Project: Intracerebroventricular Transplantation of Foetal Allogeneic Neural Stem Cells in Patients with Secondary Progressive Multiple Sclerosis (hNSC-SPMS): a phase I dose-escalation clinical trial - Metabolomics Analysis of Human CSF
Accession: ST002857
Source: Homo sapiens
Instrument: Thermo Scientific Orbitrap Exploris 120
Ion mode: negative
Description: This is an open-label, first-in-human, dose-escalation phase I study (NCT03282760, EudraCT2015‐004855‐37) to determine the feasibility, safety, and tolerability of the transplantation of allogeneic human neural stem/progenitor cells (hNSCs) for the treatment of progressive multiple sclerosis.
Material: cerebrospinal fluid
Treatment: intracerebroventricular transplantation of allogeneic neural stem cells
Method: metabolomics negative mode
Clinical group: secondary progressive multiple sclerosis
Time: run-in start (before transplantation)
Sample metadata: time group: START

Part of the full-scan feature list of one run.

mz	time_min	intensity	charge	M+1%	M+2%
103.0401	0.69	1.2e7	-	-	-
181.0718	0.69	1.1e7	1	5	-
373.0105	0.69	8.8e6	1	8	3
71.0139	0.69	8.3e6	1	4	-
633.0355	0.69	8.0e6	1	17	-
119.0350	0.69	7.1e6	1	5	-
101.0244	0.69	6.4e6	1	4	-
161.0456	0.69	5.6e6	1	6	-
455.0136	0.69	5.5e6	1	14	-
715.0386	0.69	5.2e6	1	18	-
185.0431	0.69	5.2e6	-	-	-
239.0772	0.69	5.1e6	1	10	-
145.0619	0.69	4.3e6	1	6	-
537.0167	0.69	3.8e6	1	17	-
143.0350	0.69	3.7e6	-	-	-
283.1035	0.69	3.5e6	-	-	-
227.0649	0.69	3.2e6	1	8	-
321.0804	0.69	2.9e6	-	-	-
209.0043	0.69	2.9e6	-	-	-
359.1195	0.69	2.7e6	1	15	-
225.0616	0.69	2.5e6	-	-	-
619.0197	0.69	2.3e6	-	-	-
131.0350	0.69	2.1e6	-	-	-
149.0456	0.69	2.1e6	-	-	-
261.0592	0.69	1.9e6	-	-	-
153.0169	0.69	1.9e6	-	-	-
797.0414	0.69	1.9e6	-	-	-
701.0227	0.69	1.4e6	-	-	-
151.0612	0.69	4.8e6	1	6	-
212.0653	0.69	1.8e6	-	-	-
197.0316	0.69	1.6e6	-	-	-
88.0404	0.69	1.5e6	-	-	-
117.0557	0.70	5.5e6	1	5	-
223.0823	0.70	2.0e7	1	10	-
115.0401	0.70	5.9e6	-	-	-
163.0612	0.70	4.9e6	-	-	-
116.0717	0.70	3.0e6	-	-	-
209.0667	0.70	2.0e6	-	-	-
129.0557	0.70	1.6e6	-	-	-
142.9980	0.70	1.3e6	-	-	-
173.0091	0.71	7.9e6	-	-	-
99.0087	0.71	6.7e6	-	-	-
112.0517	0.71	5.7e6	-	-	-
129.0194	0.71	5.4e6	-	-	-
112.9880	0.71	3.9e6	-	-	-
205.0353	0.71	3.6e6	-	-	-
243.0622	0.71	2.8e6	-	-	-
180.0666	0.71	2.8e6	-	-	-
198.0748	0.71	2.6e6	-	-	-
130.0874	0.71	2.4e6	-	-	-
111.0088	0.71	2.4e6	-	-	-
212.0904	0.71	2.1e6	-	-	-
233.0303	0.71	1.7e6	-	-	-
255.0122	0.71	1.6e6	-	-	-
181.0117	0.71	1.6e6	-	-	-
226.9964	0.71	1.5e6	-	-	-
85.0295	0.71	1.4e6	-	-	-
145.0142	0.71	1.4e6	-	-	-
337.0154	0.71	1.4e6	-	-	-
509.0218	0.71	4.0e6	1	16	4
116.9725	0.72	3.4e6	-	-	-
656.9967	0.72	3.0e6	1	19	-
738.9997	0.72	1.6e6	1	15	-
427.0186	0.72	8.2e6	1	11	3
574.9936	0.72	4.6e6	1	15	4
331.0000	0.72	2.1e6	1	11	-
413.0030	0.72	1.7e6	1	13	-
345.0155	0.73	1.3e7	1	9	2
181.0094	0.73	1.0e7	1	5	-
263.0125	0.73	8.1e6	1	7	2
614.9860	0.74	2.1e6	-	-	-
99.0064	0.74	1.3e7	1	3	-
113.0220	0.74	4.2e6	-	-	-
450.9799	0.76	2.4e6	-	-	-
762.9608	0.76	1.5e6	1	21	-
586.9743	0.76	1.4e6	-	-	-
410.9874	0.77	6.4e6	1	11	3
680.9578	0.77	2.4e6	-	-	-
246.9812	0.78	5.8e6	1	6	2
532.9830	0.78	2.7e6	-	-	-
368.9767	0.78	2.3e6	-	-	-
598.9549	0.78	2.2e6	-	-	-
516.9517	0.78	1.4e6	-	-	-
492.9905	0.78	5.0e6	-	-	-
328.9843	0.78	4.3e6	-	-	-
286.9738	0.83	2.2e6	1	6	-
204.9706	0.83	3.4e6	1	3	-
270.9424	0.83	1.5e6	1	5	-
130.0874	0.91	1.3e6	1	8	-
201.0255	1.75	5.7e6	1	6	-
187.0099	1.75	1.3e6	1	6	3
217.0030	1.77	3.0e6	1	7	1
235.9737	1.77	2.4e6	1	7	-
234.9758	1.77	2.1e6	1	4	40
203.0825	1.78	2.7e6	1	10	-
187.0071	1.80	3.2e6	1	11	-
167.0202	1.80	1.9e6	-	-	-
248.0800	1.83	5.5e6	2	26	-
171.1027	1.83	1.9e6	1	10	-
187.1340	1.83	2.0e6	1	10	-
